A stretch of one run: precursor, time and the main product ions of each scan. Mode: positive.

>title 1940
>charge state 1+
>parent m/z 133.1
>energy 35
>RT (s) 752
86.3   62
87.1   999
88.2   24
END

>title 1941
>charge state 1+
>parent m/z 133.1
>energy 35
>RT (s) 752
87.1   214
88.1   999
END

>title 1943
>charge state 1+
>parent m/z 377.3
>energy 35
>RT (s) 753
183.2   74
219.1   12
229.2   30
243.3   10
246.2   44
247.2   999
251.9   14
253.2   216
254.3   46
289.2   173
299.3   17
313.3   45
317.1   709
318.2   11
335.7   16
359.0   41
361.1   12
END

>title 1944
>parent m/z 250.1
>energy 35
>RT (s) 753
193.0   24
204.1   37
209.0   999
210.9   23
218.1   10
226.8   283
232.0   69
233.3   21
234.1   80
235.0   158
END

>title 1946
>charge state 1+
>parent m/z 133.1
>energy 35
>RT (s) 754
86.2   85
87.1   999
88.2   35
END

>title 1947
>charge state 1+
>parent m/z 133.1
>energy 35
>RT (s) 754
86.2   12
87.1   240
88.1   999
END

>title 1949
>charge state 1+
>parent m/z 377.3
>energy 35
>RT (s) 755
183.1   64
219.0   14
229.3   43
247.1   999
253.2   196
254.3   31
288.7   28
289.4   168
299.2   12
313.2   41
316.5   68
317.2   606
331.1   21
335.4   15
359.1   30
361.0   11
END

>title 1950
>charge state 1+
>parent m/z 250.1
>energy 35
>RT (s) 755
154.3   12
189.0   11
193.1   23
204.1   12
209.0   999
211.1   27
226.3   31
227.0   245
232.0   67
234.1   96
234.9   131
END

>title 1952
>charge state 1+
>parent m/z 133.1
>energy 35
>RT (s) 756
86.1   53
87.1   999
88.1   36
END

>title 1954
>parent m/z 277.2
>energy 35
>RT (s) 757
85.1   14
101.2   938
115.1   255
127.2   15
131.1   183
139.1   27
149.1   999
169.0   47
171.1   17
187.0   78
205.0   316
221.1   13
231.1   27
235.0   13
236.0   42
259.2   261
END

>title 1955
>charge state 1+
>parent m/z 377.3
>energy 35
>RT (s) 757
183.1   76
219.2   11
229.1   25
246.4   58
247.1   999
252.3   12
253.2   215
254.2   47
289.2   222
299.3   15
313.2   55
317.1   848
318.2   13
330.8   22
335.9   22
358.5   11
359.1   40
359.9   12
361.1   14
END

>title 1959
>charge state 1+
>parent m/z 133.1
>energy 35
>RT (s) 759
87.1   999
END

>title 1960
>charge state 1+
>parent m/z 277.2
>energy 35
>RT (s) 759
85.0   16
101.1   950
115.1   524
127.1   30
131.1   179
139.0   58
145.1   10
148.2   14
149.1   999
169.0   93
171.3   14
187.0   204
204.9   260
221.0   19
231.2   27
235.8   40
249.2   11
259.2   261
268.1   13
END

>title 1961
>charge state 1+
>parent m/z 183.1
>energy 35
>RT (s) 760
137.1   34
138.1   236
140.1   10
142.0   38
143.1   87
166.0   999
167.1   26
END

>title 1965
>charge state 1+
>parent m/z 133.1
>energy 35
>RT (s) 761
87.1   999
105.2   10
END

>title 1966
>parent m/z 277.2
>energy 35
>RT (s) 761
85.1   20
101.2   520
115.2   999
123.0   12
127.1   98
131.1   90
139.1   147
145.0   18
148.2   11
149.2   508
168.5   32
169.2   197
171.2   22
187.0   616
205.0   652
221.3   31
222.5   18
231.0   48
235.8   88
241.1   10
248.7   20
253.7   22
259.2   184
268.2   13
END

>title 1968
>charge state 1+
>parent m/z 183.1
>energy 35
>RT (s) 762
107.1   16
129.2   15
137.1   30
138.2   259
140.0   30
142.0   138
143.0   352
160.4   13
166.1   999
167.2   36
174.9   14
END

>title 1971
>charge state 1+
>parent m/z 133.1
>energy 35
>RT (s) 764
87.1   999
89.1   17
101.1   13
105.2   17
END

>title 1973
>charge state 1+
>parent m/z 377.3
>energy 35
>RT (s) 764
183.2   64
229.2   19
247.1   999
253.3   192
254.3   44
289.3   197
299.2   12
313.3   70
317.1   740
318.2   11
331.3   17
335.9   24
359.1   38
361.1   13
END

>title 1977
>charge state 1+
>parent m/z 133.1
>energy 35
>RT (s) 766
87.1   999
89.1   12
105.1   10
END

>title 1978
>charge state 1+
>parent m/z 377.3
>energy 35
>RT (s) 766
183.1   60
229.2   35
246.0   46
247.1   999
248.2   16
253.2   220
254.2   36
289.2   222
313.2   60
317.2   849
330.9   21
335.2   21
336.0   13
359.2   30
360.5   35
361.2   26
END

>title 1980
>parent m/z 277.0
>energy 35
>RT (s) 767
85.1   19
100.6   12
101.2   56
115.1   516
126.2   12
127.1   122
138.1   32
139.1   206
145.1   39
148.5   13
149.2   32
168.3   33
169.0   250
171.1   21
186.2   76
187.2   633
190.0   17
204.9   999
221.1   24
222.4   16
230.9   31
231.9   18
235.2   43
236.0   83
241.3   11
249.1   19
253.6   16
258.4   18
259.1   122
END

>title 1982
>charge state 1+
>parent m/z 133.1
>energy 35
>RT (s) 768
86.3   102
87.1   999
88.1   44
END

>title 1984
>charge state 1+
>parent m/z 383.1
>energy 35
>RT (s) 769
113.2   15
117.1   15
119.0   17
133.0   24
135.1   733
157.2   127
177.1   175
207.1   14
221.0   32
224.9   21
235.2   23
253.2   84
261.2   20
271.1   24
277.2   22
279.3   22
285.1   16
297.2   130
303.3   36
307.1   88
321.1   47
325.2   90
329.2   72
336.6   23
337.4   91
338.2   22
341.1   24
342.0   45
347.1   453
348.0   18
359.8   24
365.1   999
366.2   17
367.1   37
367.9   29
374.3   26
END

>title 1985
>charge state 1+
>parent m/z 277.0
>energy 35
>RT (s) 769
85.1   15
101.1   46
114.1   28
115.2   261
126.1   23
127.1   154
138.0   25
139.1   294
145.0   36
149.2   35
168.1   41
169.0   404
186.0   81
187.1   999
189.0   13
205.0   779
221.2   20
222.7   11
231.0   24
235.4   44
236.1   51
241.3   11
249.2   12
253.6   14
259.1   76
END

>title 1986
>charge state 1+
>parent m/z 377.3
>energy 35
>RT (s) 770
183.1   59
219.2   12
229.0   36
231.3   17
243.1   15
247.1   999
248.0   12
253.2   204
254.2   42
289.3   243
290.4   13
305.1   12
308.8   10
313.3   61
317.2   734
331.2   25
332.9   14
335.7   38
345.0   18
359.1   58
360.8   31
END

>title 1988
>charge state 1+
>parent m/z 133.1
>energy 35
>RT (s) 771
86.2   96
87.1   999
88.1   38
101.1   11
END

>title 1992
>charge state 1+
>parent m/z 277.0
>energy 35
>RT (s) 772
85.1   15
101.2   53
115.2   231
126.2   11
127.2   96
138.3   28
139.2   190
144.6   11
145.3   22
149.1   21
169.0   334
186.1   93
187.2   775
190.1   21
205.0   999
219.1   14
221.1   31
231.1   24
233.2   12
235.8   124
241.2   19
253.4   21
258.5   10
259.2   78
267.5   14
END

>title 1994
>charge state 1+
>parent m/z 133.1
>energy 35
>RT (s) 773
86.3   98
87.1   999
88.1   39
END

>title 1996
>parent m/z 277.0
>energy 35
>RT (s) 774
101.2   30
114.5   46
115.2   378
127.0   57
138.4   18
139.1   84
145.1   12
149.1   25
168.2   23
169.0   150
171.2   12
187.0   340
190.1   15
205.0   999
221.1   26
222.0   14
222.9   21
231.0   20
233.1   13
235.0   26
235.9   108
258.5   45
259.2   107
END

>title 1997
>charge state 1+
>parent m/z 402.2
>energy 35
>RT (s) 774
342.7   13
349.1   22
356.2   13
357.1   10
360.4   15
364.0   13
366.0   75
367.1   335
384.3   199
385.1   999
387.1   41
END

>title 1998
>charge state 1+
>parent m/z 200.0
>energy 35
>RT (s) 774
74.2   79
100.1   25
153.0   54
154.2   78
158.9   999
176.9   40
179.1   20
182.2   14
END

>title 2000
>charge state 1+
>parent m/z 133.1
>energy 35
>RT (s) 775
86.3   96
87.1   999
88.1   28
END

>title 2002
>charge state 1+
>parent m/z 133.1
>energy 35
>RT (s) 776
87.2   280
88.2   999
116.2   12
END

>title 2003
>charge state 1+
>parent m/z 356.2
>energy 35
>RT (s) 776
113.0   66
131.1   378
133.0   12
149.1   999
177.1   15
194.0   38
240.2   14
248.8   11
263.7   15
267.1   70
268.1   159
282.0   11
283.9   14
286.1   21
292.7   57
293.4   54
309.4   24
310.2   150
310.9   165
312.1   37
314.3   10
314.9   69
318.1   13
320.4   22
321.2   13
332.8   15
338.1   87
339.2   20
340.9   21
347.3   15
END

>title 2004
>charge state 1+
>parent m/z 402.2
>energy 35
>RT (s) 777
348.3   11
349.2   28
356.1   17
357.2   11
366.1   55
367.1   292
384.2   181
385.1   999
387.1   27
END

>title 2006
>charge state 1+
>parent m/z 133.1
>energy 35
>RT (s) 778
86.2   90
87.1   999
88.2   33
END

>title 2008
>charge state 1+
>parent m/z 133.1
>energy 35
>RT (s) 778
87.1   258
88.1   999
116.1   14
END

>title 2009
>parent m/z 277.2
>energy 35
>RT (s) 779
115.1   999
116.1   13
169.0   11
171.2   13
187.1   28
204.9   351
231.2   11
235.8   47
259.1   87
END

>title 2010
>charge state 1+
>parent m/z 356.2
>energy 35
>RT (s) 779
113.1   75
131.1   350
140.1   16
149.1   999
193.2   15
194.1   16
210.4   18
224.5   17
225.2   30
226.2   35
253.5   14
257.1   20
263.4   34
267.3   157
268.1   150
274.1   20
276.1   16
280.4   18
285.9   56
291.7   22
292.5   35
293.2   41
297.0   47
309.1   20
310.2   250
311.1   130
312.1   36
313.8   24
315.0   138
320.2   86
328.1   30
332.7   31
338.1   174
339.0   80
341.2   17
346.9   37
END

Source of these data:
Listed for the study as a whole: Physcomitrium patens, blank sample
Instrument: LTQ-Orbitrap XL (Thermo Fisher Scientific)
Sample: treatment: 15N treatment; organism: Physcomitrium patens; strain: Gransden; tissue: gametophore
Data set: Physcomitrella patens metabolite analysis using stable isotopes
